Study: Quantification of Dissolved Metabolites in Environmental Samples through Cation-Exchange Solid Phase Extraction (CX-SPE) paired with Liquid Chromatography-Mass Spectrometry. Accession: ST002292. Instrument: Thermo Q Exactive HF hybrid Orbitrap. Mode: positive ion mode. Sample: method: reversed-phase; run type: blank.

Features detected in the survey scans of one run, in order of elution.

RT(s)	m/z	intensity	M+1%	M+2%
663	279.232	1.9e5	19	-
663	232.127	9.1e4	-	-
663	325.237	7.0e4	-	-
664	393.305	1.2e5	31	-
664	330.337	1.1e5	-	-
664	271.206	7.9e4	-	-
665	188.563	3.0e5	-	-
665	111.021	4.4e5	-	-
666	124.041	1.0e5	-	-
666	496.306	6.8e4	-	-
667	276.913	1.3e5	-	-
667	414.304	9.5e4	-	-
668	123.545	1.4e5	-	-
668	326.284	6.6e4	-	-
669	319.190	6.9e4	-	-
669	165.068	1.1e5	-	-
669	181.014	6.7e4	-	-
670	408.254	3.3e5	32	-
670	452.280	1.7e5	39	-
671	188.563	3.1e5	-	-
672	102.092	2.0e5	-	-
672	124.041	1.0e5	-	-
673	94.546	1.4e5	-	-
673	126.542	6.5e4	-	-
673	188.563	2.9e5	-	-
673	101.980	6.1e4	-	-
674	364.227	2.0e5	30	-
674	91.030	1.3e5	-	-
674	184.037	6.7e4	-	-
675	299.258	2.6e5	19	-
675	124.041	9.2e4	-	-
676	414.304	1.1e5	-	-
676	109.042	6.6e4	-	-
676	301.216	1.7e5	25	-
677	496.421	6.3e4	-	-
677	111.021	3.5e5	-	-
677	102.092	1.7e5	-	-
677	140.015	8.8e4	-	-
677	247.013	6.2e4	-	-
678	452.395	1.1e5	33	-
679	95.050	2.0e5	-	-
679	116.015	1.2e5	-	-
680	395.241	1.4e5	18	-
680	408.369	1.7e5	22	-
681	94.546	1.2e5	-	-
682	364.342	1.4e5	18	-
682	320.259	1.1e5	-	-
683	303.232	3.3e5	23	-
683	348.290	1.2e5	24	-
683	94.547	1.3e5	-	-
683	327.253	3.0e5	22	-
683	209.043	2.4e5	-	-
683	247.133	1.2e5	23	-
684	102.092	1.9e5	-	-
684	425.215	7.7e4	-	-
684	124.041	9.3e4	-	-
685	403.233	2.0e5	23	-
685	109.522	1.5e5	-	-
685	340.264	2.0e5	29	-
686	209.077	9.7e4	-	-
687	124.041	8.6e4	-	-
688	257.227	9.6e4	-	-
688	281.248	6.7e4	-	-
690	226.146	1.9e5	34	-
690	331.285	7.5e4	-	-
690	246.659	2.6e5	27	-
690	415.237	7.1e4	-	-
691	94.546	1.1e5	-	-
692	188.564	2.5e5	13	-
692	209.077	9.6e4	-	-
693	124.041	1.1e5	-	-
693	280.264	7.2e4	-	-
695	111.021	3.1e5	-	-
695	102.092	1.9e5	-	-
696	256.264	3.6e5	19	-
696	188.563	2.9e5	-	-
697	103.038	1.2e5	-	-
697	209.077	9.2e4	-	-
697	181.048	1.4e5	-	-
697	94.546	1.2e5	-	-
697	192.062	1.5e5	-	-
698	336.326	1.0e5	-	-
698	285.221	2.4e5	20	-
699	111.021	4.5e5	-	-
699	123.551	1.1e5	-	-
699	288.039	6.9e4	-	-
701	188.564	2.7e5	16	-
702	270.279	4.4e5	18	-
702	111.021	4.4e5	-	-
702	256.264	3.3e5	-	-
702	102.092	2.0e5	-	-
703	282.279	7.7e4	-	-
703	111.021	4.0e5	-	-
703	130.522	7.3e4	-	-
704	95.050	2.0e5	-	-
704	305.248	1.4e5	25	-
705	209.077	1.1e5	-	-
705	188.563	2.5e5	-	-
705	476.280	1.0e5	-	-
706	123.046	3.0e5	-	-
706	225.030	1.8e5	-	-
707	480.158	1.9e5	26	26
707	445.121	6.1e4	-	-
708	463.131	1.7e5	29	18
708	485.113	9.5e4	-	-
709	222.511	6.5e4	-	-
710	94.546	1.3e5	-	-
710	283.263	4.0e5	19	-
710	265.253	9.2e4	-	-
710	420.290	8.3e4	35	-
712	124.041	8.7e4	-	-
713	448.364	1.6e5	28	-
713	171.138	3.0e5	13	-
713	403.306	2.2e5	22	-
715	94.546	1.2e5	-	-
716	282.279	3.7e5	19	-
716	124.042	8.8e4	-	-
716	188.564	2.7e5	-	-
717	200.008	2.4e5	-	-
717	307.911	6.8e4	-	-
717	270.279	1.3e5	18	-
717	352.321	1.6e5	26	-
718	91.030	1.4e5	-	-
718	278.910	8.8e4	-	-
719	95.050	1.7e5	-	-
719	326.306	8.9e4	-	-
720	377.248	1.5e5	27	-
720	188.563	2.4e5	-	-
721	353.121	7.8e4	-	-
722	124.041	9.7e4	-	-
722	423.243	8.6e4	21	-
722	111.021	4.3e5	-	-
723	109.023	3.3e5	-	-
724	222.511	6.0e4	-	-
725	451.275	1.2e5	48	-
725	188.563	2.8e5	-	-
725	181.015	8.1e4	-	-
726	356.316	1.1e5	33	-
726	240.162	3.1e5	-	-
726	91.030	1.3e5	-	-
727	443.268	9.3e4	-	-
727	367.246	8.1e4	-	-
727	260.675	3.2e5	31	-
727	359.316	1.2e5	23	-
727	240.663	8.7e4	-	-
728	188.563	2.9e5	-	-
728	479.096	1.7e5	30	-
729	102.092	1.8e5	-	-
731	95.050	1.7e5	-	-
731	308.295	1.1e5	22	-
733	354.337	1.1e5	-	-
733	520.312	6.6e4	-	-
733	377.229	6.0e4	-	-
734	216.097	1.2e5	-	-
734	124.041	8.5e4	-	-
734	384.326	8.3e4	-	-
734	94.546	1.3e5	-	-
735	102.092	1.8e5	-	-
735	271.274	3.8e5	17	-
735	423.243	1.2e5	31	-
735	263.612	8.0e4	54	-
735	483.377	6.9e4	-	-
735	505.322	6.7e4	-	-
736	151.035	4.2e5	-	-
736	188.563	2.6e5	-	-
736	427.369	1.1e5	34	-
736	428.199	8.6e4	-	-
736	115.016	1.6e5	-	-
736	91.030	1.4e5	-	-
736	124.041	8.4e4	-	-
737	111.021	4.3e5	-	-
737	222.511	6.4e4	-	-
738	188.563	2.3e5	-	-
739	479.096	2.2e5	39	12
739	181.014	8.4e4	-	-
740	95.050	1.5e5	-	-
740	111.021	4.4e5	-	-
740	188.563	2.3e5	-	-
740	124.041	8.7e4	-	-
741	91.030	1.3e5	-	-
742	310.311	4.2e5	21	-
743	94.547	1.0e5	-	-
743	124.041	8.6e4	-	-
744	211.984	5.8e4	-	-
745	104.037	6.3e4	-	-
747	222.511	6.2e4	-	-
747	138.995	1.7e5	-	-
747	91.030	1.4e5	-	-
748	326.840	6.4e4	-	-
750	102.092	1.8e5	-	-
750	462.343	9.6e4	-	-
751	94.546	1.1e5	-	-
751	188.564	2.6e5	-	-
751	554.177	2.6e5	46	22
751	371.102	7.3e4	-	-
751	334.311	6.8e4	-	-
752	236.172	7.2e4	-	-
753	209.987	8.5e4	-	-
754	114.559	9.9e4	-	-
755	552.448	6.6e4	-	-
